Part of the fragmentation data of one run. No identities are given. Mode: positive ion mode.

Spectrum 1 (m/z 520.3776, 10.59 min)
strong (>30%): 258.1481
medium (5-30%): 242.1543 259.1523 260.1635 520.3726
weak (<5%): 144.0454 159.0675 162.0558 184.0742 198.0896 240.1382 277.1342 284.1649 328.2642

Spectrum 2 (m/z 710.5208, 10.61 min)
strong (>30%): 710.5195
weak (<5%): 85.1041 119.0854 138.1400 141.1143 152.1074 166.1283 173.1114 208.1373 222.1483 226.1456 227.1468 240.1579 241.1622 260.1658 369.2176 370.2327 453.3566 454.2848 455.2822 467.3674 472.2900 552.4205 624.5011 625.4835 662.5029 692.5114 693.5207

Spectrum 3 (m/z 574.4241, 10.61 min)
strong (>30%): 294.1853
medium (5-30%): 183.0672 184.0766 260.1650 261.1675 295.1884 302.1583 572.4769
weak (<5%): 101.0594 101.0705 159.0675 172.0764 209.0806 210.0910 211.1001 223.1038 224.0992 266.1543 267.1620 270.2167 273.2035 286.1821 296.1928 309.1355 310.2986 314.2143 314.2799 554.4597

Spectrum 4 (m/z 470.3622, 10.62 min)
strong (>30%): 232.1319 260.1641
medium (5-30%): 233.1383 261.1696
weak (<5%): 109.1027 144.0451 159.0765 162.0566 163.1425 172.0751 209.0777 210.0736 212.0822 223.1752 234.1389 261.0845 262.1721 267.1250 329.1628 344.2498 410.2306 470.3574

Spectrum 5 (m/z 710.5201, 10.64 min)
strong (>30%): 710.5200
weak (<5%): 71.0888 112.0435 136.1138 152.1026 153.1126 208.1338 222.1483 226.1421 240.1579 240.8009 313.2758 369.2332 370.2309 370.3103 424.2701 453.3606 454.2809 467.3755 468.3784 538.4089 554.3596 557.4290 624.4738 636.4754 638.5003 692.5040 693.5133

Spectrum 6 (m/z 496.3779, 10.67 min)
strong (>30%): 232.1319 260.1636
medium (5-30%): 233.1373 261.1691
weak (<5%): 123.0450 159.0672 218.0796 234.1385 242.1511 242.2125 286.1807 287.1796 494.5632 496.3799

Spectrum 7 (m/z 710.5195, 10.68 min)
strong (>30%): 710.5197
weak (<5%): 137.0979 140.1080 141.1011 155.1015 184.1332 200.1637 226.1445 240.1594 300.1855 313.2721 369.2291 380.2442 398.2516 453.3631 454.2811 454.3421 467.3752 470.3842 472.2913 473.2859 556.4274 624.4896 636.4812 662.5009 692.5109 693.5132 708.4875

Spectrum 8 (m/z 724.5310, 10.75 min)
strong (>30%): 724.5301
medium (5-30%): 240.1572
weak (<5%): 94.0720 127.0847 137.0921 154.1211 166.1173 167.1248 168.1422 210.1481 222.1482 241.1664 313.2741 314.1980 383.2487 384.2428 396.2700 467.3705 468.2910 478.3985 534.4104 552.4311 639.5074 651.4825 677.5211 706.5290 707.5357 722.9961

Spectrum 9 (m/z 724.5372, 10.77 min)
strong (>30%): 724.5326
medium (5-30%): 240.1587 468.2969
weak (<5%): 86.0626 109.1008 154.1222 155.1091 166.1220 168.1372 184.1319 210.1472 222.1456 241.1623 313.2668 383.2431 412.2691 422.2643 467.3732 469.2999 486.3079 496.4027 552.4251 570.4362 638.5032 650.4917 652.5086 706.5275 707.5368

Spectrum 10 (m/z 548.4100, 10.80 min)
strong (>30%): 286.1804
medium (5-30%): 260.1640 287.1839 288.1960
weak (<5%): 131.0756 162.0539 172.0749 174.0555 202.0866 261.1688 268.1662 284.1672 289.1996 298.3431 546.4114 548.4169

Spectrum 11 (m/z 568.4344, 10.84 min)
strong (>30%): 286.1794
medium (5-30%): 264.2693 287.1829 304.1898 568.4347
weak (<5%): 97.0656 160.0778 162.0556 252.2661 253.2732 258.1508 260.1659 265.2702 282.2771 283.2847 284.1637 288.1886 300.3158 305.1960 310.3117 311.3157 327.3355 477.9077 526.8913 529.8930 548.5375 566.4544

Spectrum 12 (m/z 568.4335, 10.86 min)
strong (>30%): 286.1788
medium (5-30%): 264.2672 287.1820 304.1895 568.4322
weak (<5%): 109.1014 198.0908 252.2656 265.2724 282.2821 283.2816 284.1636 288.1847 305.1965 306.1970

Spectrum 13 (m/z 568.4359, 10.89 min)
strong (>30%): 286.1790
medium (5-30%): 264.2673 265.2740 287.1826 304.1894 568.4335
weak (<5%): 97.1011 106.0639 121.1002 133.0945 159.0732 172.0739 176.0708 252.2679 264.2426 282.2798 283.2827 288.1875 305.1928 352.9409 525.8988 544.9056 548.5330 549.5391

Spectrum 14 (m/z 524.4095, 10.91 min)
strong (>30%): 268.1682
medium (5-30%): 258.1482 260.1625 269.1720 270.1836 284.1651 522.5987
weak (<5%): 159.0668 183.0675 184.0739 197.0812 198.0901 199.0970 259.1530 261.1683 271.1912 285.1655 286.1804 288.1924

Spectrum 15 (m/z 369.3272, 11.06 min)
strong (>30%): 369.3268
medium (5-30%): 158.0838 285.8999 287.9008
weak (<5%): 120.0893 146.0852 157.0832 159.0885 170.1251 187.1251 255.1888 333.9243 341.9162 354.9379

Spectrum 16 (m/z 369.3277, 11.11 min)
strong (>30%): 369.3275
medium (5-30%): 70.0654 153.0509 285.8960 287.9001 313.9071 333.9147 341.9079 343.9135
weak (<5%): 109.0846 183.0602 209.0781 211.0905 283.2635 284.2154 328.0273

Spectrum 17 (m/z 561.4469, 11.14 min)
strong (>30%): 300.1982 561.4504
medium (5-30%): 519.2737 559.5184
weak (<5%): 136.0793 146.0606 152.1524 157.1206 165.0890 193.1096 210.1939 213.0711 221.1221 235.1018 258.1482 265.2553 282.1833 301.1971 308.1961 313.9199 327.3349 356.0455 499.4259 520.2715 559.3831 559.4196

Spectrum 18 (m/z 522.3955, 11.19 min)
strong (>30%): 258.1491
medium (5-30%): 259.1509 260.1635 284.1613 286.1830
weak (<5%): 71.0491 83.0597 124.0916 130.0701 135.1205 144.0472 159.0687 173.0826 181.1168 184.0761 198.0921 200.1016 202.0898 241.2069 268.1707 287.1853 288.1945 299.3571 398.1252 415.2812 461.2756 520.2655 522.3956

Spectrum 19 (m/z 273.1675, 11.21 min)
strong (>30%): 273.1679
medium (5-30%): 146.0588 160.0730 172.0731 175.0629 230.1412

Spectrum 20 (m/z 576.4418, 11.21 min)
strong (>30%): 294.1853 296.2013
medium (5-30%): 210.0916 295.1891 312.1948 316.2234
weak (<5%): 135.1131 155.0733 172.0773 183.0643 184.0746 185.0850 186.0521 186.0952 196.0753 197.0818 209.0838 211.0981 223.0963 252.1397 266.1525 288.1971 292.9199 294.2959 297.2057 315.2407 522.1711 576.4382

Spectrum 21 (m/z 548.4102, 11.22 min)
strong (>30%): 286.1802
medium (5-30%): 287.1839 294.1856 296.2005 548.4106
weak (<5%): 172.0743 183.0668 185.0841 226.1235 270.1889 284.1633 288.1925 298.3419 312.1970 313.1967 546.3737

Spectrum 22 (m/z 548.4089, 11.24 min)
strong (>30%): 286.1789
medium (5-30%): 284.1634 287.1815
weak (<5%): 183.0672 266.1567 268.1677 270.1846 285.1693 288.1898 294.1880 296.2042 298.3513 312.1968 313.1964 548.4113

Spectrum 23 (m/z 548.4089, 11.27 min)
strong (>30%): 286.1792
medium (5-30%): 270.1786 284.1629 287.1827
weak (<5%): 97.0657 101.0741 123.0064 173.0824 181.0481 182.1857 196.0718 198.0941 219.2017 258.1496 259.1522 260.1568 266.1519 268.1705 269.0170 269.1743 277.2118 282.2780 288.1992 347.2234 385.2535 389.3033 437.3169 507.3258

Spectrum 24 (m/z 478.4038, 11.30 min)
strong (>30%): 478.4038
medium (5-30%): 244.1694 245.1714 476.3909
weak (<5%): 81.0688 85.1050 90.0936 95.0858 109.1078 111.0434 111.1197 185.0827 206.0024 242.1529 270.1911 272.2048 284.6963 314.9303 332.9265 338.2997 340.3125 349.2773 356.9341 371.2864

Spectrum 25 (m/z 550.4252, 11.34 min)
strong (>30%): 286.1794 288.1954
medium (5-30%): 268.1678 270.1851 287.1831 289.1996 290.2072 550.4250
weak (<5%): 100.1109 132.0468 148.0383 159.0644 160.0803 162.0526 168.1370 175.0587 179.1072 184.0730 237.1142 266.1557 269.1752 271.1931 284.1677 287.2322 294.1877 316.2320 465.2368 548.6603

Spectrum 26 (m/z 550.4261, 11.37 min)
strong (>30%): 286.1803 288.1955
medium (5-30%): 268.1711 270.1859 287.1835 289.1985
weak (<5%): 159.0648 162.0549 174.0562 184.0766 260.1685 290.2007 550.4304

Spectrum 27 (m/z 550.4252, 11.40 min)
strong (>30%): 286.1789 288.1949
medium (5-30%): 268.1690 287.1830 289.1985
weak (<5%): 159.0668 260.1647 270.1833 271.1859 290.1990 550.4257

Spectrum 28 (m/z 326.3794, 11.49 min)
strong (>30%): 326.3777
medium (5-30%): 174.9889 184.2077 186.2192

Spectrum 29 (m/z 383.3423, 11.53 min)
strong (>30%): 383.3421
medium (5-30%): 159.0916
weak (<5%): 123.0415 158.0832 172.0940

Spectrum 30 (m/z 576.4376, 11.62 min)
strong (>30%): 314.2116
medium (5-30%): 159.0731 182.1886 240.2318 315.2154 341.2274
weak (<5%): 71.0848 85.1022 93.0719 99.1175 128.1524 188.0714 198.0783 225.1098 230.1195 253.2105 443.3518 515.4171 561.9200

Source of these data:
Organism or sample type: Pseudomonas aeruginosa
Instrument: impact
Preparation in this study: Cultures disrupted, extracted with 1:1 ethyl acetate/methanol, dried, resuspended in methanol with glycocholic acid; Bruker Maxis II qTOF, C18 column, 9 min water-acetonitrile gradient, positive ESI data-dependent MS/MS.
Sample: time: 72 h; medium: Romling artificial sputum medium; porcine gastric mucin % w/v: 0.5; strain: PAO1; setting: static 24-well plate, 37 C
Dataset: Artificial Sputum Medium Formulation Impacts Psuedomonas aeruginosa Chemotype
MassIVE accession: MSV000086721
